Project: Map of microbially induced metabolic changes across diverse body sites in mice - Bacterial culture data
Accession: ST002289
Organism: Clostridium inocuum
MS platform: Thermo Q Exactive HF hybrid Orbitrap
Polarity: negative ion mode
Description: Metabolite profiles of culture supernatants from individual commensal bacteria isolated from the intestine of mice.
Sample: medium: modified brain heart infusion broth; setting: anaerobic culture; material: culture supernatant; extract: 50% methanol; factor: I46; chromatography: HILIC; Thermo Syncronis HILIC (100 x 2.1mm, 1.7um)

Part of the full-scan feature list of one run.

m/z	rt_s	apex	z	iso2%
113.007	469	4.3e4	-	-
373.207	469	1.7e4	1	-
511.215	469	1.6e4	-	-
319.089	469	1.3e4	-	-
292.139	469	1.2e4	-	-
431.249	469	9.9e3	-	-
278.113	470	4.4e4	-	-
357.213	470	2.4e4	1	-
304.129	470	2.2e4	1	-
173.092	470	1.9e4	-	-
123.911	470	1.4e4	-	-
287.067	471	6.3e4	-	-
323.082	471	4.5e4	-	-
215.103	471	2.9e4	-	-
383.228	471	2.1e4	-	-
143.118	471	1.7e4	-	-
271.069	471	1.7e4	-	-
384.173	471	1.7e4	-	-
188.105	471	1.6e4	-	-
391.069	471	1.4e4	-	-
161.045	472	5.1e4	1	-
455.100	472	4.6e4	1	-
341.107	473	5.0e4	1	-
113.008	473	2.0e4	-	-
179.055	473	1.3e4	-	-
260.103	473	1.2e4	-	-
501.254	474	4.8e4	-	-
249.807	474	4.7e4	-	-
279.097	474	4.3e4	1	-
226.799	474	2.4e4	-	-
415.218	474	1.5e4	1	-
159.869	474	7.6e4	-	-
226.801	474	4.9e4	-	-
215.139	474	1.4e4	-	-
336.155	474	1.3e4	-	-
121.913	475	4.1e4	-	-
123.911	475	1.8e4	-	-
316.132	475	1.7e4	-	-
315.166	475	1.6e4	-	-
249.090	476	9.1e4	1	-
643.310	476	4.1e4	1	-
292.129	476	2.8e4	-	-
356.181	476	1.9e4	1	-
317.077	476	1.1e4	-	-
113.007	477	2.8e4	-	-
157.869	477	1.9e4	1	31
708.391	477	1.8e4	1	-
293.113	477	8.4e4	1	-
343.197	477	2.2e4	1	-
644.338	477	1.3e4	1	-
421.207	477	1.2e4	-	-
348.155	477	1.2e4	-	-
302.171	478	9.8e4	1	-
270.145	478	7.7e4	1	-
112.963	478	2.7e4	-	-
98.906	478	2.0e4	-	-
346.142	478	2.0e4	-	-
228.797	478	1.9e4	-	-
408.080	478	1.7e4	-	-
136.861	478	1.6e4	-	-
326.132	478	1.4e4	-	-
338.132	478	1.0e4	-	-
400.218	479	8.7e4	1	-
134.865	479	7.9e4	-	-
136.862	479	4.9e4	-	-
260.103	479	2.8e4	-	-
319.089	479	1.7e4	-	-
320.127	479	1.3e4	-	-
576.232	479	1.2e4	-	-
100.905	479	9.6e3	-	-
314.171	480	5.1e4	1	-
206.102	480	3.6e4	-	-
468.280	480	3.4e4	-	-
212.114	480	2.0e4	-	-
129.103	480	1.6e4	-	-
313.100	480	1.4e4	-	-
303.166	480	1.4e4	-	-
349.171	480	1.2e4	-	-
344.181	480	3.7e4	1	-
400.168	480	1.6e4	-	-
322.139	480	1.3e4	-	-
602.280	481	7.9e4	1	5
314.132	481	3.6e4	-	-
284.160	481	3.2e4	-	-
672.234	481	1.9e4	1	-
349.097	481	1.6e4	-	-
328.119	481	9.6e3	-	-
230.063	482	9.9e4	1	-
230.113	482	8.4e4	-	-
358.158	482	7.6e4	1	-
728.342	482	5.4e4	1	-
254.025	482	4.8e4	-	-
158.043	482	3.0e4	-	-
202.011	482	2.5e4	-	-
219.122	482	1.9e4	-	-
322.012	482	1.7e4	-	-
413.239	482	1.5e4	1	-
256.140	482	1.2e4	-	-
218.115	482	1.2e4	-	-
403.156	482	1.0e4	-	-
617.295	482	9.8e3	-	-
217.059	482	9.7e3	-	-
261.924	482	9.6e3	-	-
281.113	483	9.9e4	-	-
156.027	483	8.7e4	-	-
229.079	483	7.9e4	-	-
385.207	483	6.0e4	1	-
343.197	483	5.3e4	1	-
193.072	483	4.6e4	-	-
290.113	483	3.5e4	-	-
342.140	483	2.8e4	-	-
357.213	483	2.8e4	-	-
315.166	483	2.5e4	-	-
341.181	483	2.1e4	-	-
225.048	483	2.1e4	-	-
344.142	483	1.8e4	-	-
349.100	483	1.6e4	-	-
286.077	483	1.5e4	-	-
72.009	483	1.4e4	-	-
331.139	483	1.3e4	-	-
233.969	483	1.3e4	-	-
522.291	483	1.2e4	-	-
327.116	483	7.7e4	-	-
157.011	483	7.5e4	1	-
306.093	483	6.0e4	1	-
271.090	483	5.1e4	-	-
84.990	483	3.8e4	-	-
281.110	483	1.3e4	-	-
484.275	483	1.2e4	-	-
718.373	483	1.1e4	-	-
401.202	483	1.1e4	-	-
476.150	483	1.1e4	-	-
292.129	484	1.0e5	-	-
278.113	484	5.6e4	-	-
265.093	484	2.4e4	-	-
290.087	484	2.2e4	1	-
227.103	484	1.3e4	-	-
617.273	484	1.3e4	1	-
218.115	484	1.1e4	-	-
393.186	484	9.7e3	-	-
262.085	485	8.5e4	-	-
472.239	485	4.2e4	-	-
548.245	485	3.2e4	-	-
303.062	485	1.9e4	-	-
329.131	485	1.5e4	-	-
427.218	485	1.4e4	-	-
672.333	485	1.3e4	1	-
350.134	485	1.3e4	-	-
353.092	485	1.2e4	-	-
508.238	485	1.2e4	-	-
208.082	485	1.1e4	-	-
250.093	486	9.2e4	-	-
439.218	486	3.8e4	1	-
360.176	486	2.9e4	-	-
253.079	486	2.1e4	-	-
364.147	486	1.3e4	-	-
316.150	486	8.1e4	1	-
134.864	486	7.8e4	-	-
241.079	486	7.4e4	-	-
301.150	486	4.4e4	-	-
136.862	486	2.9e4	-	-
454.265	486	2.5e4	-	-
386.153	486	2.2e4	-	-
159.869	486	2.1e4	-	-
355.197	486	2.0e4	-	-
302.134	486	1.5e4	-	-
327.166	486	1.1e4	-	-
459.244	486	1.0e4	-	-
417.233	486	9.8e3	-	-
447.190	487	6.3e4	1	-
349.160	487	2.1e4	1	-
473.223	487	1.3e4	-	-
356.142	487	1.1e4	-	-
583.307	488	9.8e4	1	-
237.087	488	9.8e4	1	-
576.232	488	8.4e4	1	-
174.076	488	5.7e4	-	-
326.132	489	8.0e4	1	-
360.187	489	6.6e4	-	-
293.113	489	5.2e4	-	-
277.085	489	4.9e4	-	-
505.195	489	4.3e4	-	-
198.049	489	4.3e4	-	-
406.192	489	4.1e4	1	-
682.375	489	2.4e4	-	-
242.125	489	2.1e4	-	-
259.142	489	9.8e3	-	-
312.116	489	1.0e5	1	-
346.160	489	5.5e4	1	-
309.108	489	3.6e4	-	-
373.171	489	2.7e4	-	-
295.092	489	1.4e4	-	-
575.302	490	7.9e4	-	-
187.108	490	6.9e4	-	-
640.328	490	2.0e4	-	-
342.126	490	1.1e4	-	-
486.233	490	1.0e4	-	-
300.191	490	9.6e3	-	-
216.048	491	9.0e4	-	-
316.150	491	7.4e4	1	-
329.181	491	5.5e4	-	-
348.122	491	2.6e4	-	-
240.009	491	1.7e4	-	-
575.336	491	1.6e4	-	-
457.228	491	1.3e4	-	-
189.012	491	1.1e4	-	-
307.996	491	1.0e4	-	-
187.941	492	4.6e4	-	-
114.019	492	4.6e4	-	-
258.069	492	4.5e4	-	-
146.923	492	3.4e4	-	-
144.027	492	3.0e4	-	-
203.959	492	1.8e4	-	-
421.181	492	1.7e4	-	-
72.009	492	1.6e4	-	-
187.996	492	1.4e4	-	-
313.139	492	1.4e4	-	-
160.061	492	1.1e4	-	-
113.035	492	8.2e4	-	-
230.113	492	4.8e4	-	-
374.155	492	3.4e4	-	-
187.071	492	3.1e4	-	-
375.187	492	2.3e4	-	-
273.108	492	2.0e4	-	-
445.228	492	1.4e4	-	-
359.192	492	1.3e4	-	-
372.137	492	1.1e4	-	-
271.090	493	9.1e4	-	-
256.129	493	8.0e4	-	-
192.928	493	3.8e4	-	-
435.186	493	3.5e4	1	-
213.048	493	2.2e4	-	-
379.170	493	2.2e4	-	-
360.176	493	1.8e4	-	-
182.056	493	1.6e4	-	-
494.221	493	1.2e4	-	-
142.981	493	1.2e4	-	-
162.893	493	9.6e3	-	-
412.218	494	7.8e4	1	-
302.134	494	3.9e4	1	-
704.305	494	2.6e4	1	-
594.250	494	2.1e4	-	-
262.085	494	1.6e4	-	-
337.150	494	1.0e4	-	-
172.867	495	9.2e4	-	-
188.932	495	4.6e4	-	-
182.896	495	3.3e4	-	-
136.862	495	3.0e4	-	-
189.931	495	2.3e4	-	-
191.928	495	1.7e4	-	-
145.941	495	1.5e4	-	-
241.118	495	1.1e4	-	-
251.077	495	1.0e4	-	-
136.909	495	7.4e4	-	-
134.864	495	7.3e4	-	-
318.165	495	6.6e4	-	-
164.835	495	6.6e4	-	-
258.914	495	5.6e4	-	-
134.865	495	5.3e4	-	-
390.868	495	3.2e4	-	-
144.943	495	3.1e4	-	-
257.074	495	3.0e4	-	-
362.874	495	2.5e4	-	-
655.255	495	2.3e4	-	-
299.918	495	1.9e4	-	-
248.959	495	1.9e4	-	-
181.071	495	1.7e4	-	-
502.773	495	1.5e4	-	-
642.320	495	1.3e4	-	-
372.187	495	1.1e4	-	-
317.019	495	1.0e4	-	-
672.333	496	4.8e4	1	-
477.281	496	2.8e4	1	-
429.197	496	1.3e4	-	-
413.202	496	1.2e4	-	-
224.076	496	1.1e4	-	-
663.297	497	6.2e4	1	-
323.027	497	5.8e4	1	-
332.145	497	5.1e4	1	-
331.161	497	3.6e4	1	-
484.239	497	2.8e4	-	-
171.077	497	2.6e4	-	-
312.116	497	1.8e4	-	-
270.119	497	1.5e4	-	-
167.996	497	1.3e4	-	-
420.197	497	1.2e4	-	-
511.265	498	2.0e4	-	-
573.265	498	1.4e4	1	-
559.271	499	3.9e4	-	-
380.228	499	3.1e4	-	-
318.129	499	2.4e4	-	-
296.064	499	2.2e4	-	-
470.223	499	2.2e4	-	-
361.171	499	1.5e4	-	-
399.271	499	1.4e4	-	-
327.166	499	1.3e4	-	-
286.139	499	1.2e4	-	-
232.931	499	8.2e4	1	-
301.150	499	6.5e4	-	-
236.014	499	5.9e4	-	-
165.018	499	5.9e4	-	-
147.042	499	5.0e4	-	-
560.255	499	3.9e4	-	-
514.249	499	3.9e4	-	-
171.910	499	3.4e4	-	-
229.936	499	3.3e4	-	-
500.234	499	3.0e4	1	-
337.061	499	2.8e4	-	-
309.108	499	2.6e4	-	-
230.006	499	2.5e4	-	-
406.181	499	2.5e4	1	-
431.150	499	2.4e4	-	-
566.256	499	2.4e4	-	-
407.165	499	2.0e4	-	-
650.349	499	1.9e4	1	-
129.019	499	1.8e4	-	-
594.250	499	1.5e4	-	-
405.197	499	1.5e4	-	-
121.029	499	1.4e4	-	-
417.197	499	1.3e4	-	-
271.092	499	1.1e4	-	-
177.022	499	1.1e4	-	-
251.988	499	1.0e4	-	-
247.970	499	1.0e4	-	-
290.134	500	9.0e4	-	-
685.315	500	8.0e4	2	-
373.171	500	4.8e4	1	-
188.103	500	2.6e4	-	-
61.988	500	2.5e4	-	-
371.192	500	2.3e4	-	-
259.129	500	1.6e4	-	-
340.197	500	1.3e4	-	-
445.192	500	1.3e4	-	-
433.192	500	1.1e4	-	-
515.245	500	1.1e4	-	-
475.202	501	8.6e4	-	-
202.082	501	5.4e4	-	-
463.148	501	3.5e4	-	-
543.276	501	3.2e4	-	-
244.986	501	2.9e4	-	-
716.344	501	2.8e4	-	-
502.213	501	2.7e4	-	-
84.009	501	2.6e4	-	-
501.229	501	1.6e4	-	-
101.072	501	1.1e4	-	-
405.249	501	1.1e4	-	-
365.155	501	1.1e4	-	-
663.302	501	1.0e4	-	-
458.223	501	1.0e4	-	-
213.048	501	4.5e4	-	-
604.244	501	3.4e4	1	-
287.135	501	2.7e4	-	-
431.176	501	2.3e4	-	-
413.163	501	1.5e4	-	-
272.124	501	9.6e3	-	-
371.264	502	7.5e4	1	-
102.948	502	5.0e4	-	-
132.867	502	4.6e4	-	-
428.213	502	4.6e4	-	-
306.093	502	4.6e4	1	-
188.932	502	2.9e4	-	-
144.943	502	2.4e4	-	-
258.914	502	2.4e4	-	-
84.990	502	1.8e4	-	-
423.234	502	1.2e4	-	-
170.870	503	9.5e4	-	-
174.087	503	7.4e4	-	-
252.145	503	5.6e4	-	-
146.923	503	5.3e4	1	-
131.082	503	4.1e4	-	-
157.011	503	4.0e4	-	-
503.159	503	3.3e4	-	-
131.046	504	8.5e4	-	-
385.255	504	3.3e4	1	-
618.260	504	2.6e4	-	-
145.098	504	2.3e4	-	-
188.103	504	2.2e4	-	-
290.134	504	2.0e4	-	-
335.132	504	1.9e4	-	-
323.027	504	1.7e4	-	-
463.265	504	1.3e4	-	-
302.134	504	1.1e4	-	-
617.310	504	7.7e4	1	-
243.058	504	7.5e4	-	-
232.093	504	5.2e4	-	-
499.250	504	5.0e4	-	-
566.748	504	3.5e4	2	-
288.119	504	1.4e4	-	-
291.022	504	9.9e3	-	-
100.926	505	4.8e4	-	-
461.187	505	4.3e4	1	-
346.054	505	3.0e4	-	-
660.308	505	2.9e4	1	-
273.069	505	1.9e4	-	-
318.129	505	1.8e4	-	-
391.233	505	1.6e4	-	-
100.914	505	1.5e4	-	-
115.897	505	1.2e4	-	-
171.006	506	2.3e4	-	-
389.221	506	1.3e4	-	-
